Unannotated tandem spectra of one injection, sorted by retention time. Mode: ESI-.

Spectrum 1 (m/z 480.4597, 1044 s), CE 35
<peaks>
[331.105, 308]
[334.825, 106]
[391.015, 329]
[392.846, 217]
[405.892, 207]
[406.778, 296]
[420.745, 307]
[433.880, 161]
[434.937, 689]
[437.336, 999]
[457.222, 558]
[461.898, 321]
[462.970, 249]
[471.034, 563]
[472.822, 301]
</peaks>

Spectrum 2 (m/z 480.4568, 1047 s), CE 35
<peaks>
[321.009, 229]
[334.966, 173]
[345.125, 144]
[388.317, 210]
[392.418, 255]
[418.935, 115]
[434.090, 999]
[436.279, 163]
[441.434, 360]
[461.674, 616]
[462.694, 275]
[473.349, 162]
</peaks>

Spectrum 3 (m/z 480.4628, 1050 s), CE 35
<peaks>
[330.982, 167]
[334.998, 239]
[362.826, 624]
[389.137, 198]
[391.918, 564]
[405.983, 226]
[417.035, 184]
[434.807, 999]
[435.802, 468]
[436.971, 325]
[448.912, 959]
[453.191, 378]
[457.074, 378]
[462.795, 444]
</peaks>

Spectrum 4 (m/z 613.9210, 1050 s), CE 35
<peaks>
[529.503, 278]
[567.711, 999]
[592.272, 750]
[599.178, 417]
</peaks>

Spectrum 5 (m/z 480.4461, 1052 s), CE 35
<peaks>
[231.963, 280]
[307.804, 264]
[390.809, 466]
[416.865, 259]
[433.773, 259]
[435.069, 308]
[461.842, 999]
[463.115, 436]
[464.736, 669]
</peaks>

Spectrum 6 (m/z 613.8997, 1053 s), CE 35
<peaks>
[479.841, 481]
[523.857, 308]
[547.106, 290]
[567.604, 545]
[569.662, 376]
[570.391, 320]
[574.052, 999]
[591.475, 401]
[596.402, 668]
[605.751, 514]
</peaks>

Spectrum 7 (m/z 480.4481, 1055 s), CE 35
<peaks>
[351.966, 141]
[401.854, 140]
[404.267, 303]
[406.936, 171]
[418.990, 169]
[424.772, 183]
[430.487, 395]
[434.032, 999]
[434.955, 410]
[435.669, 229]
[436.947, 353]
[457.201, 317]
[461.898, 529]
[469.739, 560]
[471.118, 538]
[471.926, 200]
</peaks>

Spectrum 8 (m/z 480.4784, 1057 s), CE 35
<peaks>
[351.973, 339]
[391.951, 647]
[406.794, 976]
[423.504, 543]
[433.855, 613]
[452.087, 999]
[470.896, 332]
</peaks>

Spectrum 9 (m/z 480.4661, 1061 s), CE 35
<peaks>
[351.926, 183]
[354.240, 368]
[362.003, 182]
[392.850, 131]
[409.655, 242]
[433.964, 203]
[436.047, 156]
[456.660, 295]
[457.309, 732]
[462.224, 999]
[471.267, 465]
</peaks>

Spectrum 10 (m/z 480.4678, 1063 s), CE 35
<peaks>
[390.842, 139]
[415.407, 240]
[433.784, 395]
[456.718, 106]
[461.700, 227]
[462.710, 95]
[472.198, 999]
</peaks>

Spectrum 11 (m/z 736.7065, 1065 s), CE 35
<peaks>
[648.762, 336]
[650.619, 656]
[662.536, 999]
[710.700, 227]
[717.840, 293]
[718.656, 271]
</peaks>

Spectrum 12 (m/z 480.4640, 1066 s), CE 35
<peaks>
[321.371, 158]
[412.897, 269]
[422.938, 543]
[434.719, 999]
[436.768, 254]
[456.932, 145]
[461.794, 628]
[471.278, 254]
</peaks>

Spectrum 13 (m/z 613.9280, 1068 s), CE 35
<peaks>
[525.922, 184]
[595.680, 631]
[604.186, 999]
</peaks>

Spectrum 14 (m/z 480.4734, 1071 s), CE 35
<peaks>
[203.070, 334]
[333.775, 133]
[405.844, 91]
[433.017, 387]
[435.901, 641]
[448.140, 166]
[456.748, 238]
[458.035, 588]
[462.259, 144]
[463.200, 186]
[464.893, 112]
[471.516, 999]
</peaks>

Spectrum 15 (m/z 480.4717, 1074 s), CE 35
<peaks>
[331.062, 565]
[392.127, 363]
[405.932, 237]
[408.798, 427]
[433.893, 753]
[435.416, 999]
[449.803, 186]
[460.135, 413]
[461.390, 452]
</peaks>

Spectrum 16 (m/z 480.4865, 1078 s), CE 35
<peaks>
[346.831, 105]
[380.924, 104]
[406.933, 194]
[434.015, 863]
[435.972, 300]
[457.822, 275]
[458.817, 175]
[461.862, 999]
[466.560, 305]
[471.385, 376]
[472.435, 86]
</peaks>

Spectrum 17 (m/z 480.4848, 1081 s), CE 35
<peaks>
[313.011, 141]
[433.878, 179]
[434.940, 365]
[435.828, 290]
[439.064, 551]
[446.890, 143]
[449.072, 531]
[456.651, 215]
[461.938, 999]
[462.837, 416]
[470.844, 298]
</peaks>

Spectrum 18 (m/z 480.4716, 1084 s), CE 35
<peaks>
[226.990, 145]
[332.294, 213]
[344.955, 142]
[416.155, 106]
[423.968, 168]
[432.659, 199]
[435.781, 295]
[457.385, 286]
[458.040, 106]
[461.921, 834]
[463.540, 454]
[464.988, 351]
[471.090, 999]
</peaks>

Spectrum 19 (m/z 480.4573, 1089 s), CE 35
<peaks>
[308.031, 75]
[333.947, 75]
[335.143, 75]
[388.863, 141]
[389.761, 100]
[390.958, 115]
[412.845, 65]
[419.073, 116]
[436.916, 408]
[458.560, 137]
[460.866, 70]
[461.826, 999]
[463.029, 478]
[464.273, 151]
[464.989, 110]
[466.486, 113]
[470.977, 163]
</peaks>

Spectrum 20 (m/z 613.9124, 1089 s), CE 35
<peaks>
[255.225, 486]
[552.257, 999]
[559.707, 294]
[569.392, 317]
[570.040, 208]
[590.335, 530]
[591.272, 743]
[595.981, 343]
[596.969, 315]
[604.890, 551]
</peaks>

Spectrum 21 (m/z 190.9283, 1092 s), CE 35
<peaks>
[102.971, 22]
[146.962, 999]
[150.865, 11]
</peaks>

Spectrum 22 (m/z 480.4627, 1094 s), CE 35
<peaks>
[391.863, 199]
[392.814, 286]
[433.885, 553]
[435.081, 521]
[436.494, 423]
[449.350, 132]
[457.274, 999]
[462.501, 504]
</peaks>

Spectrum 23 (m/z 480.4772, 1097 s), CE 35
<peaks>
[256.234, 185]
[281.297, 579]
[371.873, 254]
[392.006, 324]
[408.762, 392]
[415.330, 202]
[431.896, 350]
[435.318, 542]
[458.337, 684]
[459.131, 340]
[461.782, 999]
[463.277, 843]
[471.344, 685]
</peaks>

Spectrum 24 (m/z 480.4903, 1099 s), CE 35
<peaks>
[222.789, 768]
[391.029, 265]
[407.910, 230]
[412.104, 149]
[416.830, 366]
[419.160, 351]
[433.653, 844]
[452.102, 207]
[462.946, 999]
</peaks>

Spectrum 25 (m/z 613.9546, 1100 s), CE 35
<peaks>
[470.902, 588]
[554.953, 563]
[569.865, 249]
[574.406, 347]
[595.026, 779]
[595.858, 999]
[606.277, 425]
</peaks>

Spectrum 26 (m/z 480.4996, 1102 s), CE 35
<peaks>
[351.898, 184]
[390.033, 368]
[396.201, 184]
[411.762, 218]
[418.050, 457]
[426.868, 423]
[434.067, 237]
[440.752, 768]
[446.723, 669]
[449.117, 150]
[449.867, 526]
[451.701, 406]
[461.993, 826]
[462.835, 999]
[470.960, 962]
[471.954, 869]
</peaks>

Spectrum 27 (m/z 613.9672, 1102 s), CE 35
<peaks>
[595.951, 387]
[604.749, 999]
</peaks>

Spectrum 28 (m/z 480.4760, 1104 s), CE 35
<peaks>
[281.108, 458]
[392.009, 339]
[405.816, 429]
[448.333, 222]
[449.938, 160]
[461.787, 999]
[462.562, 442]
[463.213, 308]
[465.830, 177]
[471.025, 705]
</peaks>

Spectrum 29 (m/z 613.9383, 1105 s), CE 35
<peaks>
[400.147, 162]
[469.272, 368]
[569.004, 363]
[569.624, 490]
[574.906, 209]
[585.182, 182]
[590.230, 170]
[604.973, 999]
</peaks>

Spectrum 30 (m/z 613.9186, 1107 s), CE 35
<peaks>
[468.022, 506]
[523.704, 999]
[568.295, 479]
[570.127, 438]
[570.863, 224]
[592.441, 667]
[596.020, 502]
</peaks>

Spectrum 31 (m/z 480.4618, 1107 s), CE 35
<peaks>
[331.006, 390]
[386.847, 119]
[418.829, 118]
[434.010, 240]
[435.851, 167]
[436.668, 140]
[452.737, 88]
[456.945, 999]
[461.560, 102]
[463.931, 148]
[476.011, 216]
</peaks>

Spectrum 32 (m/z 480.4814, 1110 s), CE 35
<peaks>
[388.966, 579]
[392.879, 499]
[418.142, 120]
[456.685, 173]
[459.823, 356]
[462.068, 999]
[471.078, 991]
[475.488, 244]
</peaks>

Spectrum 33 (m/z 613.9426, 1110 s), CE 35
<peaks>
[551.092, 999]
</peaks>

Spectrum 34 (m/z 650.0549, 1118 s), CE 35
<peaks>
[575.572, 592]
[617.747, 892]
[641.212, 999]
</peaks>

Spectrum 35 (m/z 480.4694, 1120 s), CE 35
<peaks>
[384.745, 280]
[392.698, 222]
[433.925, 165]
[443.382, 999]
[457.103, 317]
[457.794, 279]
[461.939, 858]
[462.996, 612]
</peaks>

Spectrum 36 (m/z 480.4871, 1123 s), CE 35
<peaks>
[375.894, 187]
[391.650, 519]
[429.751, 299]
[434.940, 261]
[436.949, 266]
[444.094, 333]
[457.056, 119]
[462.211, 999]
[463.024, 155]
</peaks>

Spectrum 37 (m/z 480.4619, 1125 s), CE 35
<peaks>
[338.119, 386]
[374.820, 256]
[407.200, 349]
[422.673, 294]
[424.817, 441]
[434.268, 852]
[435.360, 237]
[444.073, 274]
[448.884, 646]
[458.262, 743]
[470.894, 999]
</peaks>

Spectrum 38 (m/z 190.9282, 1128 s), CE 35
<peaks>
[146.890, 999]
[172.906, 31]
</peaks>

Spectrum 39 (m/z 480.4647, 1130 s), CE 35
<peaks>
[342.084, 168]
[352.059, 162]
[360.428, 177]
[433.826, 254]
[435.139, 232]
[444.770, 461]
[448.428, 366]
[461.760, 999]
[471.827, 91]
[472.485, 504]
</peaks>

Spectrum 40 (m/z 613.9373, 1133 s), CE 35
<peaks>
[481.271, 158]
[521.571, 175]
[568.624, 234]
[569.995, 133]
[581.554, 352]
[585.202, 225]
[590.342, 999]
[595.918, 90]
[600.269, 547]
</peaks>

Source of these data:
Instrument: LTQ-FT (Thermo Fisher Scientific)
This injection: a blank or control run
Dataset: LC-MS analysis of parsley
